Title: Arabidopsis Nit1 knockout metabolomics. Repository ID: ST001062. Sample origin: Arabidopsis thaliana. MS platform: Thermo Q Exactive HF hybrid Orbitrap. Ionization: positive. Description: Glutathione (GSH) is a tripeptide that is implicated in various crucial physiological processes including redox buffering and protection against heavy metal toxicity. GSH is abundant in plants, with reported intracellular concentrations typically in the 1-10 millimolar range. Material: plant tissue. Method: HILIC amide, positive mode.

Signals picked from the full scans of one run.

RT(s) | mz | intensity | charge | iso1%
360 | 92.276 | 8.7e5 | - | -
360 | 190.056 | 8.0e5 | - | -
360 | 173.030 | 7.0e5 | - | -
360 | 156.068 | 6.1e5 | - | -
360 | 335.083 | 5.5e5 | - | -
360 | 92.278 | 5.3e5 | - | -
361 | 304.043 | 6.4e5 | - | -
361 | 77.039 | 5.6e5 | - | -
361 | 149.030 | 5.4e5 | - | -
361 | 480.160 | 5.3e5 | - | -
361 | 156.113 | 3.6e6 | - | -
361 | 155.060 | 9.1e5 | 1 | 9
361 | 388.181 | 6.6e5 | - | -
362 | 90.092 | 2.2e6 | - | -
362 | 321.145 | 1.1e6 | - | -
362 | 310.078 | 1.5e6 | 1 | 12
362 | 232.120 | 1.2e6 | - | -
362 | 214.078 | 9.7e5 | - | -
362 | 148.025 | 9.7e5 | - | -
362 | 214.080 | 9.4e5 | - | -
362 | 77.039 | 6.5e5 | - | -
362 | 363.087 | 6.5e5 | - | -
362 | 216.095 | 5.5e5 | - | -
363 | 207.075 | 6.2e5 | - | -
363 | 117.102 | 6.1e5 | - | -
363 | 156.113 | 5.1e6 | - | -
363 | 442.255 | 1.9e6 | 1 | 20
363 | 391.094 | 1.2e6 | 1 | 23
363 | 353.117 | 1.2e6 | 1 | 25
363 | 432.096 | 6.8e5 | - | -
363 | 294.101 | 6.2e5 | - | -
363 | 141.087 | 2.1e6 | 1 | 7
363 | 485.166 | 1.8e6 | 1 | 26
363 | 367.169 | 8.7e5 | 1 | 18
363 | 139.084 | 7.8e5 | - | -
363 | 207.077 | 6.3e5 | - | -
363 | 97.084 | 5.9e5 | - | -
364 | 471.271 | 4.2e6 | 1 | 27
364 | 502.192 | 2.1e6 | 1 | 26
364 | 340.161 | 1.2e6 | 1 | 9
364 | 530.225 | 5.8e5 | - | -
364 | 507.148 | 3.8e6 | 1 | 25
364 | 279.134 | 3.1e6 | 1 | 17
364 | 148.061 | 1.7e6 | 1 | 5
364 | 364.073 | 1.6e6 | - | -
364 | 92.037 | 1.0e6 | - | -
364 | 523.122 | 6.3e5 | - | -
365 | 102.128 | 1.8e6 | - | -
365 | 213.135 | 8.9e5 | - | -
365 | 400.147 | 5.5e5 | - | -
365 | 595.167 | 1.2e6 | 1 | 33
365 | 160.133 | 1.1e6 | 1 | 10
365 | 436.224 | 6.9e5 | 1 | 26
366 | 158.027 | 3.9e6 | - | -
366 | 516.181 | 3.1e6 | 1 | 32
366 | 334.150 | 9.8e5 | - | -
366 | 214.102 | 7.3e5 | - | -
366 | 298.114 | 6.4e5 | - | -
366 | 339.106 | 9.3e5 | - | -
367 | 703.149 | 5.0e6 | 1 | 34
367 | 379.043 | 4.7e6 | 1 | 16
367 | 385.125 | 9.6e5 | 1 | 41
367 | 378.130 | 7.2e5 | 1 | 22
367 | 573.216 | 6.8e5 | 1 | 24
367 | 238.108 | 6.1e5 | 1 | 19
367 | 488.141 | 5.6e5 | 1 | 27
367 | 356.135 | 1.6e6 | 1 | 18
367 | 340.143 | 6.1e5 | - | -
367 | 279.171 | 5.7e5 | - | -
367 | 277.119 | 5.4e5 | - | -
368 | 170.093 | 1.5e6 | 1 | 7
368 | 236.096 | 5.6e5 | - | -
368 | 102.128 | 1.7e6 | - | -
368 | 487.193 | 1.1e6 | 1 | 27
369 | 400.136 | 1.9e6 | 1 | 17
369 | 118.098 | 9.0e5 | - | -
369 | 306.145 | 7.6e5 | 1 | 15
369 | 445.179 | 5.8e5 | - | -
369 | 61.053 | 1.1e6 | - | -
369 | 61.059 | 1.1e6 | - | -
369 | 265.177 | 8.2e5 | - | -
370 | 388.121 | 2.7e6 | 1 | 14
370 | 561.220 | 1.2e6 | 1 | 31
370 | 328.137 | 9.5e5 | 1 | 10
370 | 158.027 | 4.5e6 | - | -
370 | 137.046 | 1.2e6 | 1 | 4
370 | 502.171 | 7.9e5 | 1 | 26
370 | 269.088 | 5.8e5 | 1 | 11
371 | 329.073 | 1.1e6 | 1 | 14
371 | 524.153 | 9.2e5 | 1 | 26
371 | 472.161 | 7.5e5 | 1 | 28
371 | 351.055 | 7.2e5 | 1 | 12
372 | 355.096 | 1.7e6 | 1 | 14
372 | 130.065 | 1.6e6 | - | -
372 | 136.076 | 1.2e6 | - | -
372 | 379.100 | 1.5e6 | 1 | 16
372 | 339.106 | 1.3e6 | 1 | 18
372 | 849.243 | 7.2e5 | 1 | 40
372 | 393.047 | 6.3e5 | 1 | 17
372 | 334.150 | 6.2e5 | - | -
